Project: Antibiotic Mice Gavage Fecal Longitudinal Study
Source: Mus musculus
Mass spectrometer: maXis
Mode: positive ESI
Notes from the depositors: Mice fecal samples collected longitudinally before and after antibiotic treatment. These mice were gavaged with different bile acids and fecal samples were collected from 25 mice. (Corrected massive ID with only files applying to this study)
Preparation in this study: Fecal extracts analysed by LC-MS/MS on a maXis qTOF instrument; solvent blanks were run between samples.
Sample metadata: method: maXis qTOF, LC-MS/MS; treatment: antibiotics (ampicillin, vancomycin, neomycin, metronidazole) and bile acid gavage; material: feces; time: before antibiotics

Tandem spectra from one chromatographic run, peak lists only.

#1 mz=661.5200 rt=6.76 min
1. 95.084|8
2. 109.100|4
3. 123.116|7
4. 137.132|5
5. 161.134|4
6. 173.127|6
7. 179.146|5
8. 187.142|4
9. 243.211|8
10. 261.219|33
11. 279.229|100
12. 280.231|15
13. 297.240|24
14. 298.240|4
15. 329.264|5

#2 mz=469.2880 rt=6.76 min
1. 98.984|69
2. 131.090|5
3. 135.113|11
4. 136.038|10
5. 142.033|5
6. 149.100|5
7. 155.009|100
8. 156.013|10
9. 160.039|5
10. 161.131|8
11. 173.016|12
12. 176.116|6
13. 179.144|6
14. 181.123|6
15. 184.079|5
16. 190.151|6
17. 191.075|6
18. 194.099|6
19. 211.134|7
20. 229.048|8
21. 317.246|7
22. 467.316|7

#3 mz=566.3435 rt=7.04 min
1. 146.059|100
2. 147.059|5
3. 147.115|8
4. 165.089|28
5. 174.054|27
6. 175.056|4
7. 175.145|6
8. 192.064|50
9. 193.065|5
10. 193.128|5
11. 201.163|4
12. 357.271|13

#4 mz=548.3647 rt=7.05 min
1. 86.095|5
2. 95.088|7
3. 104.078|6
4. 104.107|23
5. 105.072|6
6. 107.086|7
7. 121.098|5
8. 124.999|7
9. 133.015|5
10. 133.097|5
11. 135.086|5
12. 144.103|6
13. 146.060|15
14. 179.066|5
15. 184.072|100
16. 185.067|7
17. 192.061|5
18. 201.093|5
19. 201.160|6
20. 253.193|5
21. 357.279|5
22. 455.161|5

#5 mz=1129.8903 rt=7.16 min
1. 341.281|10
2. 359.291|100
3. 360.294|25
4. 753.597|6

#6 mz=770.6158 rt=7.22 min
1. 95.083|6
2. 101.071|6
3. 109.098|7
4. 111.075|6
5. 165.090|8
6. 183.100|6
7. 240.091|7
8. 275.193|7
9. 282.273|18
10. 289.206|6
11. 339.269|10
12. 342.159|6
13. 357.215|7
14. 357.276|100
15. 358.284|23
16. 359.289|16
17. 366.257|17
18. 395.327|7
19. 399.241|9
20. 429.316|26
21. 430.317|10
22. 594.101|6

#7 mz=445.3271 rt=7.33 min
1. 95.082|6
2. 109.091|6
3. 121.101|4
4. 123.042|4
5. 123.078|5
6. 135.118|12
7. 146.104|5
8. 149.092|8
9. 151.074|100
10. 151.113|4
11. 152.079|11
12. 153.119|4
13. 161.127|4
14. 173.096|6
15. 177.085|7
16. 189.092|6
17. 191.107|18
18. 201.153|4
19. 203.107|11
20. 205.120|6
21. 206.129|6
22. 250.180|5

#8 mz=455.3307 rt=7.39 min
1. 109.103|3
2. 110.069|3
3. 115.036|35
4. 119.059|3
5. 137.110|3
6. 177.145|3
7. 188.119|3
8. 189.127|4
9. 205.121|3
10. 225.122|3
11. 258.111|3
12. 363.282|3
13. 455.329|100

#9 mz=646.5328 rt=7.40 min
1. 346.268|100
2. 347.216|13
3. 347.271|23

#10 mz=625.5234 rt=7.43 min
1. 323.252|100
2. 324.255|17
3. 622.023|12
4. 623.029|4

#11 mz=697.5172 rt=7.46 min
1. 135.120|5
2. 147.046|11
3. 187.089|5
4. 211.075|6
5. 259.164|7
6. 275.179|5
7. 306.277|7
8. 307.233|6
9. 316.229|5
10. 333.162|6
11. 345.238|7
12. 346.269|23
13. 347.212|8
14. 358.279|10
15. 375.245|7
16. 376.251|8
17. 515.331|6
18. 539.296|5
19. 694.486|5
20. 695.380|7
21. 695.421|9
22. 697.520|100

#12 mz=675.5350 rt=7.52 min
1. 93.064|5
2. 105.071|6
3. 107.082|5
4. 109.105|8
5. 121.102|5
6. 134.100|5
7. 151.110|6
8. 173.135|8
9. 179.144|8
10. 243.203|8
11. 261.221|13
12. 269.158|5
13. 279.228|100
14. 280.235|9
15. 297.237|11
16. 298.249|7
17. 329.269|8
18. 347.221|8
19. 347.279|8
20. 361.158|5
21. 413.378|5
22. 481.361|7

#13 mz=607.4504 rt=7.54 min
1. 105.090|4
2. 145.097|6
3. 147.077|4
4. 151.110|6
5. 165.088|6
6. 170.163|4
7. 187.142|5
8. 191.143|7
9. 195.062|4
10. 202.167|4
11. 209.082|5
12. 217.027|4
13. 293.203|9
14. 301.128|4
15. 321.241|4
16. 324.285|4
17. 337.232|65
18. 338.231|16
19. 467.198|4
20. 467.331|4
21. 604.331|4
22. 607.447|100

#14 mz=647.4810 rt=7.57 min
1. 321.235|100
2. 322.239|28
3. 347.215|29
4. 348.215|8
5. 349.227|41
6. 350.239|7
7. 351.254|6

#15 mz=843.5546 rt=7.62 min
1. 86.099|7
2. 99.076|6
3. 122.060|7
4. 147.068|10
5. 177.057|5
6. 198.069|8
7. 214.134|7
8. 244.126|100
9. 245.125|16
10. 246.132|5
11. 257.230|6
12. 261.157|6
13. 294.227|5
14. 387.283|5
15. 391.195|22
16. 392.204|7
17. 399.095|5
18. 409.256|5
19. 435.358|9
20. 444.727|6
21. 457.322|6
22. 639.285|5

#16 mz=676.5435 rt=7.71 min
1. 84.083|5
2. 131.084|5
3. 147.101|4
4. 151.110|4
5. 227.163|4
6. 279.229|6
7. 297.247|5
8. 319.221|8
9. 320.229|6
10. 321.234|58
11. 322.268|100
12. 323.274|14
13. 324.247|5
14. 324.277|8
15. 368.276|5
16. 375.238|5
17. 377.261|88
18. 378.259|33
19. 455.353|5
20. 673.463|5
21. 674.392|6
22. 674.475|5

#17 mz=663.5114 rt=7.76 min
1. 309.236|35
2. 310.235|5
3. 333.200|6
4. 377.262|100
5. 378.263|22
6. 661.404|5

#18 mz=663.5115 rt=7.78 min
1. 186.133|5
2. 261.219|4
3. 309.234|21
4. 310.236|6
5. 377.263|100
6. 378.268|25
7. 661.454|9

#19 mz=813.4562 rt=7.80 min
1. 149.129|6
2. 184.073|5
3. 337.269|6
4. 341.311|5
5. 377.218|6
6. 377.265|100
7. 378.216|5
8. 378.265|32
9. 387.152|16
10. 388.160|5
11. 411.201|5
12. 413.172|9
13. 427.311|5
14. 427.354|12
15. 443.178|11
16. 457.330|11
17. 458.313|5
18. 459.297|7
19. 459.343|12
20. 461.256|14
21. 462.214|6
22. 463.287|5

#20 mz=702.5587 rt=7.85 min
1. 348.283|100
2. 349.288|16
3. 377.263|37
4. 378.266|12

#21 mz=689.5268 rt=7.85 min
1. 331.221|5
2. 335.254|20
3. 377.263|100
4. 378.266|23

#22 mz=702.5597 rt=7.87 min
1. 348.284|100
2. 349.289|21
3. 377.264|45
4. 378.264|7

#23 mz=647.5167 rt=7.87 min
1. 331.220|12
2. 332.225|11
3. 335.253|100
4. 336.256|22
5. 645.468|5

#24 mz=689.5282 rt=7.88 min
1. 331.219|9
2. 332.223|7
3. 335.252|25
4. 336.254|7
5. 363.251|4
6. 377.263|100
7. 378.267|26

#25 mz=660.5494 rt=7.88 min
1. 331.221|6
2. 335.251|17
3. 336.258|4
4. 348.284|100
5. 349.285|21
6. 350.282|4

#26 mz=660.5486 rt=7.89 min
1. 331.219|4
2. 332.224|6
3. 335.252|19
4. 348.284|100
5. 349.288|24

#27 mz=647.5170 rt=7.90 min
1. 331.219|16
2. 332.219|10
3. 333.232|4
4. 335.252|100
5. 336.255|13
6. 348.285|7
7. 471.381|6

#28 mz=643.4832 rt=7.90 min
1. 165.091|14
2. 331.220|100
3. 332.223|35
4. 333.231|8
5. 335.248|25
6. 641.429|7

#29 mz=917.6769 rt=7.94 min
1. 470.333|100
2. 471.336|52
3. 472.344|11
4. 917.677|5

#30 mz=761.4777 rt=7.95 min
1. 91.052|4
2. 129.107|4
3. 151.074|26
4. 163.149|4
5. 167.140|5
6. 184.075|24
7. 193.085|4
8. 211.164|5
9. 231.165|5
10. 239.177|6
11. 244.217|5
12. 258.235|4
13. 260.091|5
14. 263.237|6
15. 323.189|7
16. 431.352|8
17. 435.291|4
18. 452.280|5
19. 463.300|8
20. 646.415|7
21. 664.424|11
22. 761.475|100
